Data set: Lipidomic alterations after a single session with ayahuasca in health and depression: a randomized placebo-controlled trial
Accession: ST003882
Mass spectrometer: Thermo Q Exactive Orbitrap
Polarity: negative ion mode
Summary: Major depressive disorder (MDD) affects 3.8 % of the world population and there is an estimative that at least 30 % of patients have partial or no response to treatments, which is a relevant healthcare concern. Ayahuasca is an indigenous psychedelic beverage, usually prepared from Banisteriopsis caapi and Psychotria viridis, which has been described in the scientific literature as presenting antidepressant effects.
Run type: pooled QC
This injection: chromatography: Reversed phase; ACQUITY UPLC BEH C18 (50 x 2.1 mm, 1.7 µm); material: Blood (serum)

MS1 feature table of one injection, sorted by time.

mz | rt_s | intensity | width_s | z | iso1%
188.972 | 206 | 9.0e4 | 45 | - | -
412.937 | 206 | 7.9e4 | 20 | - | -
214.833 | 206 | 7.2e4 | 7 | - | -
441.018 | 207 | 4.2e5 | 17 | 1 | 29
318.995 | 207 | 3.7e5 | 33 | 1 | 23
382.012 | 207 | 1.5e5 | 18 | - | -
301.011 | 207 | 1.3e5 | 39 | - | -
427.002 | 207 | 8.4e4 | 8 | - | -
271.926 | 207 | 8.2e4 | 36 | - | -
476.278 | 207 | 7.9e4 | 5 | - | -
478.984 | 207 | 7.9e4 | 10 | - | -
201.036 | 207 | 1.7e5 | 5 | - | -
344.039 | 207 | 1.2e5 | 16 | - | -
178.978 | 207 | 9.8e4 | 20 | - | -
201.101 | 207 | 8.1e4 | 10 | - | -
416.975 | 207 | 8.0e4 | 18 | - | -
381.033 | 207 | 7.3e4 | 8 | - | -
375.166 | 207 | 7.1e4 | 7 | - | -
348.875 | 208 | 2.7e5 | 94 | - | -
395.982 | 208 | 1.3e5 | 19 | - | -
315.916 | 208 | 8.8e4 | 38 | - | -
175.097 | 208 | 8.1e4 | 18 | - | -
218.999 | 209 | 4.4e5 | 62 | - | -
360.977 | 209 | 3.6e5 | 34 | - | -
379.004 | 209 | 3.2e5 | 14 | - | -
194.956 | 209 | 2.2e5 | 39 | - | -
203.983 | 209 | 2.2e5 | 31 | - | -
222.976 | 209 | 1.9e5 | 17 | - | -
519.279 | 209 | 1.2e5 | 7 | - | -
493.338 | 209 | 9.9e4 | 15 | - | -
401.999 | 209 | 8.8e4 | 11 | - | -
243.160 | 209 | 8.3e4 | 24 | - | -
256.946 | 209 | 4.0e5 | 27 | - | -
295.920 | 209 | 2.4e5 | 129 | - | -
314.980 | 209 | 2.0e5 | 36 | - | -
290.906 | 209 | 1.1e5 | 88 | - | -
364.987 | 209 | 9.6e4 | 8 | - | -
200.950 | 209 | 8.5e4 | 25 | - | -
285.026 | 210 | 3.3e5 | 33 | - | -
204.026 | 210 | 2.0e5 | 20 | - | -
302.999 | 210 | 1.7e5 | 48 | - | -
279.039 | 210 | 1.2e5 | 25 | - | -
161.045 | 210 | 9.2e4 | 41 | - | -
189.979 | 210 | 7.9e4 | 47 | - | -
434.932 | 211 | 1.3e5 | 30 | - | -
140.986 | 211 | 9.8e4 | 125 | - | -
238.996 | 211 | 9.0e4 | 23 | - | -
255.124 | 211 | 8.6e4 | 7 | - | -
337.236 | 211 | 8.1e4 | 5 | - | -
159.015 | 212 | 1.0e5 | 29 | - | -
122.033 | 212 | 8.9e4 | 118 | - | -
213.114 | 212 | 7.6e4 | 9 | - | -
271.228 | 212 | 7.6e4 | 20 | - | -
235.921 | 212 | 7.6e4 | 7 | - | -
467.313 | 212 | 2.4e5 | 8 | - | -
189.007 | 212 | 1.9e5 | 12 | - | -
408.870 | 212 | 1.8e5 | 24 | - | -
141.063 | 212 | 1.1e5 | 5 | - | -
188.005 | 212 | 9.4e4 | 31 | - | -
392.893 | 212 | 9.2e4 | 43 | - | -
127.076 | 212 | 7.8e4 | 20 | - | -
418.913 | 212 | 7.5e4 | 7 | - | -
373.897 | 213 | 3.2e5 | 127 | - | -
328.959 | 213 | 2.9e5 | 363 | - | -
274.880 | 213 | 9.4e4 | 9 | - | -
410.162 | 213 | 7.4e4 | 12 | - | -
501.026 | 213 | 7.2e4 | 14 | - | -
217.090 | 214 | 1.9e5 | 17 | - | -
470.885 | 214 | 1.1e5 | 42 | - | -
493.339 | 214 | 8.4e4 | 18 | - | -
157.994 | 214 | 7.6e4 | 4 | - | -
305.249 | 214 | 1.9e5 | 7 | - | -
289.909 | 214 | 1.5e5 | 89 | - | -
194.928 | 214 | 1.4e5 | 27 | - | -
390.914 | 215 | 2.5e5 | 44 | - | -
190.895 | 215 | 1.9e5 | 168 | - | -
194.982 | 216 | 9.4e4 | 35 | - | -
201.102 | 216 | 7.3e4 | 15 | - | -
336.894 | 217 | 1.5e5 | 53 | - | -
339.290 | 217 | 7.4e4 | 27 | - | -
169.017 | 217 | 7.4e4 | 33 | - | -
141.011 | 217 | 2.6e5 | 26 | - | -
146.960 | 217 | 1.3e5 | 12 | - | -
376.944 | 217 | 8.0e4 | 79 | - | -
299.150 | 217 | 7.6e4 | 4 | - | -
149.061 | 218 | 8.1e4 | 68 | - | -
183.005 | 218 | 7.2e4 | 15 | - | -
216.920 | 219 | 1.9e5 | 20 | - | -
248.080 | 220 | 1.3e5 | 31 | - | -
218.963 | 220 | 1.1e5 | 9 | - | -
188.898 | 220 | 2.7e5 | 185 | - | -
385.970 | 220 | 1.8e5 | 115 | - | -
146.971 | 220 | 1.5e5 | 31 | - | -
256.919 | 221 | 1.4e5 | 144 | - | -
318.037 | 221 | 9.7e4 | 64 | - | -
471.883 | 221 | 8.1e4 | 13 | - | -
125.900 | 222 | 1.3e5 | 19 | - | -
211.098 | 222 | 7.7e4 | 6 | - | -
214.833 | 222 | 7.6e4 | 7 | - | -
264.946 | 222 | 2.4e5 | 50 | - | -
141.009 | 222 | 9.4e4 | 23 | - | -
309.032 | 222 | 7.2e4 | 4 | - | -
140.973 | 224 | 1.3e5 | 14 | - | -
173.045 | 224 | 8.7e4 | 21 | - | -
401.218 | 224 | 7.5e4 | 24 | - | -
165.019 | 225 | 8.0e4 | 17 | - | -
256.958 | 225 | 7.1e4 | 26 | - | -
300.081 | 225 | 8.7e4 | 27 | - | -
547.863 | 226 | 1.2e5 | 93 | - | -
217.021 | 226 | 8.3e4 | 10 | - | -
436.858 | 227 | 8.5e4 | 10 | - | -
361.259 | 228 | 4.7e5 | 7 | 1 | 27
444.864 | 228 | 1.0e5 | 109 | - | -
259.119 | 228 | 7.2e4 | 55 | - | -
467.312 | 229 | 2.6e5 | 6 | - | -
188.035 | 229 | 1.4e5 | 74 | - | -
125.900 | 229 | 1.2e5 | 8 | - | -
229.144 | 229 | 9.6e4 | 31 | - | -
231.087 | 229 | 9.2e4 | 30 | - | -
146.960 | 230 | 1.4e5 | 12 | - | -
159.103 | 230 | 9.6e4 | 17 | - | -
534.820 | 230 | 7.3e4 | 21 | - | -
146.974 | 230 | 7.3e4 | 9 | - | -
237.951 | 231 | 1.2e5 | 12 | - | -
243.160 | 231 | 7.2e4 | 16 | - | -
358.951 | 231 | 1.0e5 | 42 | - | -
472.917 | 231 | 8.9e4 | 23 | - | -
271.119 | 231 | 8.7e4 | 17 | - | -
172.950 | 231 | 8.3e4 | 24 | - | -
157.994 | 231 | 8.0e4 | 33 | - | -
217.108 | 232 | 8.2e4 | 37 | - | -
125.900 | 233 | 1.2e5 | 12 | - | -
396.146 | 233 | 8.0e4 | 19 | - | -
114.936 | 233 | 7.4e4 | 14 | - | -
307.993 | 233 | 2.7e5 | 134 | - | -
451.875 | 233 | 1.5e5 | 60 | - | -
211.931 | 233 | 9.1e4 | 14 | - | -
393.268 | 233 | 8.9e4 | 7 | - | -
397.245 | 233 | 7.6e4 | 7 | - | -
406.936 | 234 | 1.3e5 | 29 | - | -
426.853 | 234 | 7.7e4 | 16 | - | -
413.222 | 235 | 2.8e5 | 7 | 1 | 31
274.879 | 235 | 9.7e4 | 15 | - | -
251.148 | 235 | 7.9e4 | 12 | - | -
235.921 | 235 | 7.1e4 | 36 | - | -
429.198 | 236 | 1.0e5 | 6 | - | -
229.108 | 236 | 8.1e4 | 30 | - | -
153.092 | 236 | 8.0e4 | 8 | - | -
188.972 | 236 | 7.8e4 | 12 | - | -
141.011 | 236 | 2.6e5 | 23 | - | -
223.798 | 236 | 1.0e5 | 57 | - | -
241.144 | 236 | 9.5e4 | 34 | - | -
253.144 | 236 | 7.5e4 | 6 | - | -
572.805 | 237 | 1.0e5 | 21 | - | -
512.838 | 237 | 1.0e5 | 47 | - | -
139.007 | 237 | 8.0e4 | 25 | - | -
396.876 | 237 | 8.0e4 | 30 | - | -
146.974 | 237 | 7.3e4 | 6 | - | -
205.160 | 237 | 7.3e4 | 12 | - | -
357.192 | 239 | 8.6e4 | 15 | - | -
157.050 | 239 | 7.2e4 | 25 | - | -
142.012 | 239 | 9.8e4 | 50 | - | -
327.254 | 239 | 7.1e4 | 4 | - | -
424.856 | 240 | 1.4e5 | 95 | - | -
347.878 | 241 | 1.2e5 | 56 | - | -
122.033 | 241 | 1.0e5 | 10 | - | -
249.150 | 241 | 7.9e4 | 80 | - | -
410.162 | 241 | 9.6e4 | 31 | - | -
136.936 | 242 | 9.9e4 | 28 | - | -
171.066 | 242 | 7.8e4 | 5 | - | -
146.960 | 243 | 1.5e5 | 12 | - | -
376.891 | 243 | 7.7e4 | 55 | - | -
300.912 | 243 | 7.3e4 | 32 | - | -
270.898 | 244 | 1.6e5 | 69 | - | -
217.087 | 244 | 1.4e5 | 27 | - | -
141.061 | 244 | 1.3e5 | 39 | - | -
125.900 | 244 | 1.0e5 | 7 | - | -
396.146 | 244 | 8.2e4 | 16 | - | -
494.828 | 244 | 8.2e4 | 41 | - | -
240.945 | 244 | 8.1e4 | 20 | - | -
214.833 | 244 | 7.8e4 | 12 | - | -
548.258 | 244 | 7.2e4 | 14 | - | -
134.865 | 244 | 1.7e5 | 68 | - | -
209.004 | 245 | 9.3e4 | 33 | - | -
141.011 | 246 | 2.6e5 | 10 | - | -
335.896 | 246 | 7.8e4 | 6 | - | -
457.998 | 246 | 8.5e4 | 13 | - | -
431.228 | 246 | 8.3e4 | 12 | - | -
280.236 | 246 | 7.6e4 | 26 | - | -
431.835 | 247 | 7.8e4 | 39 | - | -
332.884 | 248 | 9.7e4 | 54 | - | -
300.081 | 248 | 8.9e4 | 12 | - | -
175.097 | 248 | 7.8e4 | 12 | - | -
369.301 | 248 | 7.2e4 | 6 | - | -
136.863 | 249 | 8.8e4 | 30 | - | -
376.944 | 249 | 8.2e4 | 31 | - | -
229.045 | 249 | 8.2e4 | 39 | - | -
334.993 | 249 | 7.5e4 | 16 | - | -
255.124 | 249 | 7.4e4 | 8 | - | -
125.900 | 249 | 1.0e5 | 10 | - | -
